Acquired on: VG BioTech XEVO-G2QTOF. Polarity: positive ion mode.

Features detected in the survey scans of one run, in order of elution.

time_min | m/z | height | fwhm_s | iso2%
6.19 | 425.298 | 7.7e2 | 5 | -
6.19 | 505.225 | 5.2e2 | 3 | -
6.19 | 470.267 | 3.3e2 | 5 | -
6.19 | 1073.507 | 2.8e2 | 7 | -
6.19 | 1054.486 | 2.0e2 | 3 | -
6.19 | 379.343 | 1.3e2 | 8 | -
6.19 | 139.986 | 1.2e2 | 16 | -
6.21 | 301.217 | 7.8e2 | 4 | -
6.21 | 548.331 | 6.5e2 | 9 | -
6.21 | 423.296 | 5.0e2 | 7 | -
6.21 | 545.256 | 5.0e2 | 10 | -
6.21 | 359.173 | 4.6e2 | 7 | -
6.21 | 1065.520 | 4.0e2 | 6 | -
6.21 | 527.249 | 3.0e2 | 6 | -
6.21 | 169.124 | 2.4e2 | 6 | -
6.21 | 302.215 | 1.7e2 | 5 | -
6.22 | 301.181 | 5.1e2 | 5 | -
6.22 | 437.271 | 4.7e2 | 8 | -
6.22 | 535.234 | 4.5e2 | 5 | -
6.22 | 546.298 | 3.2e2 | 8 | -
6.22 | 541.217 | 2.9e2 | 7 | -
6.22 | 360.211 | 2.5e2 | 4 | -
6.22 | 359.157 | 2.2e2 | 8 | -
6.22 | 487.287 | 2.0e2 | 7 | -
6.22 | 1065.499 | 1.5e2 | 8 | -
6.22 | 143.040 | 1.3e2 | 9 | -
6.24 | 267.171 | 7.7e2 | 7 | -
6.24 | 1005.517 | 7.4e2 | 2 | -
6.24 | 1006.535 | 4.9e2 | 4 | -
6.24 | 1005.544 | 3.5e2 | 8 | -
6.24 | 533.223 | 3.1e2 | 4 | -
6.24 | 438.273 | 2.8e2 | 4 | -
6.24 | 432.224 | 2.5e2 | 5 | -
6.24 | 1055.509 | 2.3e2 | 5 | -
6.24 | 251.181 | 2.2e2 | 5 | -
6.24 | 284.179 | 2.1e2 | 4 | -
6.24 | 266.164 | 1.8e2 | 10 | -
6.24 | 465.236 | 1.8e2 | 4 | -
6.24 | 502.272 | 1.4e2 | 6 | -
6.24 | 123.116 | 1.3e2 | 11 | -
6.25 | 453.264 | 7.1e2 | 5 | -
6.25 | 367.158 | 5.8e2 | 3 | -
6.25 | 301.178 | 5.3e2 | 5 | -
6.25 | 1057.516 | 1.4e2 | 8 | -
6.26 | 125.095 | 6.4e2 | 5 | -
6.26 | 469.241 | 5.6e2 | 9 | -
6.26 | 265.161 | 3.8e2 | 7 | -
6.26 | 231.049 | 3.7e2 | 3 | -
6.26 | 417.252 | 2.3e2 | 5 | -
6.26 | 290.089 | 2.3e2 | 5 | -
6.26 | 607.205 | 1.9e2 | 9 | -
6.27 | 525.211 | 6.8e2 | 5 | -
6.27 | 504.282 | 3.3e2 | 6 | -
6.27 | 241.218 | 3.1e2 | 5 | -
6.27 | 221.190 | 2.3e2 | 3 | -
6.27 | 489.277 | 2.1e2 | 9 | -
6.27 | 128.950 | 1.8e2 | 22 | -
6.27 | 1071.508 | 1.6e2 | 7 | -
6.27 | 163.038 | 1.6e2 | 9 | -
6.27 | 149.930 | 1.5e2 | 13 | -
6.27 | 107.085 | 1.3e2 | 5 | -
6.28 | 467.228 | 4.3e2 | 5 | -
6.28 | 504.273 | 2.1e2 | 10 | -
6.28 | 431.217 | 1.6e2 | 6 | -
6.28 | 127.038 | 3.3e2 | 5 | -
6.28 | 433.232 | 3.3e2 | 12 | -
6.28 | 472.280 | 2.8e2 | 3 | -
6.28 | 451.260 | 2.7e2 | 4 | -
6.28 | 205.192 | 2.0e2 | 6 | -
6.28 | 173.134 | 2.0e2 | 3 | -
6.28 | 113.096 | 1.6e2 | 7 | -
6.28 | 415.217 | 1.6e2 | 4 | -
6.29 | 452.245 | 3.0e2 | 4 | -
6.29 | 609.279 | 2.9e2 | 4 | -
6.29 | 231.052 | 2.1e2 | 3 | -
6.29 | 609.257 | 1.5e2 | 5 | -
6.29 | 187.148 | 1.4e2 | 3 | -
6.32 | 295.224 | 2.7e2 | 4 | -
6.32 | 708.378 | 4.9e2 | 4 | -
6.32 | 547.197 | 4.5e2 | 7 | -
6.32 | 600.290 | 4.1e2 | 4 | -
6.32 | 467.252 | 3.0e2 | 4 | -
6.32 | 437.260 | 2.2e2 | 5 | -
6.32 | 405.280 | 2.0e2 | 7 | -
6.32 | 149.131 | 1.8e2 | 5 | -
6.32 | 235.173 | 1.8e2 | 5 | -
6.32 | 135.117 | 1.5e2 | 6 | -
6.32 | 534.318 | 1.4e2 | 3 | -
6.32 | 130.964 | 1.4e2 | 7 | -
6.33 | 469.253 | 7.6e2 | 4 | -
6.33 | 552.237 | 2.5e2 | 4 | -
6.33 | 301.210 | 3.1e2 | 5 | -
6.33 | 421.266 | 2.4e2 | 3 | -
6.33 | 147.116 | 1.4e2 | 8 | -
6.33 | 241.210 | 1.3e2 | 4 | -
6.34 | 527.255 | 3.7e2 | 8 | -
6.34 | 455.282 | 3.1e2 | 3 | -
6.34 | 571.366 | 2.9e2 | 2 | -
6.34 | 139.988 | 1.7e2 | 12 | -
6.35 | 534.336 | 5.1e2 | 8 | -
6.35 | 543.231 | 4.7e2 | 5 | -
6.35 | 151.073 | 2.9e2 | 5 | -
6.35 | 141.090 | 1.6e2 | 4 | -
6.35 | 184.988 | 1.4e2 | 8 | -
6.35 | 473.284 | 1.3e2 | 8 | -
6.37 | 487.274 | 7.2e2 | 5 | -
6.37 | 543.253 | 6.9e2 | 7 | -
6.37 | 1015.496 | 5.8e2 | 6 | -
6.37 | 1067.551 | 3.9e2 | 4 | -
6.37 | 513.274 | 3.0e2 | 9 | -
6.37 | 436.248 | 2.6e2 | 5 | -
6.38 | 311.198 | 3.3e2 | 9 | -
6.38 | 976.575 | 3.2e2 | 5 | -
6.38 | 249.161 | 2.7e2 | 4 | -
6.38 | 155.085 | 2.6e2 | 8 | -
6.38 | 327.201 | 2.4e2 | 8 | -
6.38 | 248.238 | 1.9e2 | 7 | -
6.38 | 561.256 | 1.7e2 | 8 | -
6.38 | 993.535 | 1.3e2 | 7 | -
6.40 | 1014.500 | 3.7e2 | 6 | -
6.40 | 992.572 | 3.1e2 | 7 | -
6.40 | 309.187 | 2.3e2 | 7 | -
6.40 | 434.233 | 1.9e2 | 9 | -
6.40 | 185.078 | 1.9e2 | 8 | -
6.42 | 269.190 | 4.5e2 | 8 | -
6.42 | 415.215 | 4.0e2 | 6 | -
6.42 | 485.259 | 2.6e2 | 7 | -
6.42 | 171.079 | 1.7e2 | 9 | -
6.42 | 291.174 | 1.7e2 | 6 | -
6.45 | 449.232 | 2.8e2 | 7 | -
6.45 | 112.022 | 2.2e2 | 8 | -
6.45 | 533.339 | 1.8e2 | 9 | -
6.45 | 102.013 | 1.5e2 | 7 | -
6.46 | 153.126 | 2.3e2 | 8 | -
6.46 | 269.226 | 2.3e2 | 11 | -
6.46 | 90.505 | 1.5e2 | 9 | -
6.46 | 299.166 | 1.5e2 | 8 | -
6.46 | 111.521 | 1.4e2 | 10 | -
6.47 | 405.274 | 6.6e2 | 4 | -
6.47 | 625.259 | 5.1e2 | 5 | -
6.47 | 393.318 | 3.8e2 | 5 | -
6.47 | 442.301 | 3.2e2 | 7 | -
6.47 | 273.219 | 2.9e2 | 5 | -
6.47 | 580.287 | 2.2e2 | 4 | -
6.47 | 529.247 | 1.7e2 | 9 | -
6.47 | 171.148 | 1.6e2 | 6 | -
6.47 | 548.330 | 1.5e2 | 5 | -
6.48 | 158.961 | 4.7e2 | 16 | -
6.48 | 709.380 | 3.7e2 | 4 | -
6.48 | 706.344 | 2.6e2 | 4 | -
6.48 | 135.079 | 2.3e2 | 10 | -
6.48 | 231.050 | 1.4e2 | 7 | -
6.48 | 782.403 | 4.7e2 | 3 | -
6.48 | 765.370 | 3.5e2 | 4 | -
6.48 | 803.319 | 2.3e2 | 4 | -
6.48 | 445.201 | 2.3e2 | 3 | -
6.48 | 458.290 | 2.2e2 | 3 | -
6.48 | 501.245 | 1.5e2 | 7 | -
6.48 | 128.950 | 1.4e2 | 20 | -
6.49 | 463.204 | 3.7e2 | 5 | -
6.49 | 443.311 | 3.7e2 | 8 | -
6.49 | 691.358 | 3.5e2 | 6 | -
6.49 | 442.288 | 1.6e2 | 3 | -
6.49 | 130.002 | 1.4e2 | 9 | -
6.50 | 691.374 | 5.4e2 | 4 | -
6.50 | 535.345 | 3.3e2 | 7 | -
6.50 | 421.275 | 2.3e2 | 4 | -
6.50 | 768.421 | 2.0e2 | 4 | -
6.50 | 377.190 | 2.0e2 | 7 | -
6.50 | 581.300 | 1.7e2 | 9 | -
6.50 | 249.164 | 1.6e2 | 4 | -
6.50 | 127.036 | 1.5e2 | 5 | -
6.50 | 789.358 | 1.5e2 | 4 | -
6.50 | 444.323 | 1.3e2 | 4 | -
6.51 | 143.069 | 5.9e2 | 7 | -
6.51 | 999.551 | 1.9e2 | 6 | -
6.51 | 768.393 | 1.9e2 | 7 | -
6.51 | 247.148 | 1.5e2 | 10 | -
6.53 | 171.101 | 5.4e2 | 6 | -
6.53 | 527.231 | 4.7e2 | 12 | -
6.53 | 977.560 | 4.5e2 | 5 | -
6.53 | 284.615 | 4.1e2 | 6 | -
6.53 | 169.977 | 2.5e2 | 9 | -
6.53 | 305.124 | 2.4e2 | 6 | -
6.53 | 263.144 | 2.0e2 | 6 | -
6.53 | 1000.521 | 1.5e2 | 3 | -
6.53 | 499.239 | 1.3e2 | 6 | -
6.55 | 561.248 | 6.0e2 | 6 | -
6.55 | 489.294 | 4.1e2 | 6 | -
6.55 | 153.129 | 2.5e2 | 10 | -
6.55 | 959.518 | 2.3e2 | 7 | -
6.55 | 517.237 | 1.9e2 | 7 | -
6.55 | 473.289 | 1.8e2 | 7 | -
6.55 | 277.218 | 1.7e2 | 6 | -
6.55 | 1051.551 | 1.6e2 | 7 | -
6.55 | 112.519 | 1.4e2 | 7 | -
6.58 | 516.332 | 5.0e2 | 7 | -
6.58 | 393.171 | 4.7e2 | 6 | -
6.58 | 201.162 | 3.3e2 | 6 | -
6.58 | 450.232 | 3.0e2 | 7 | -
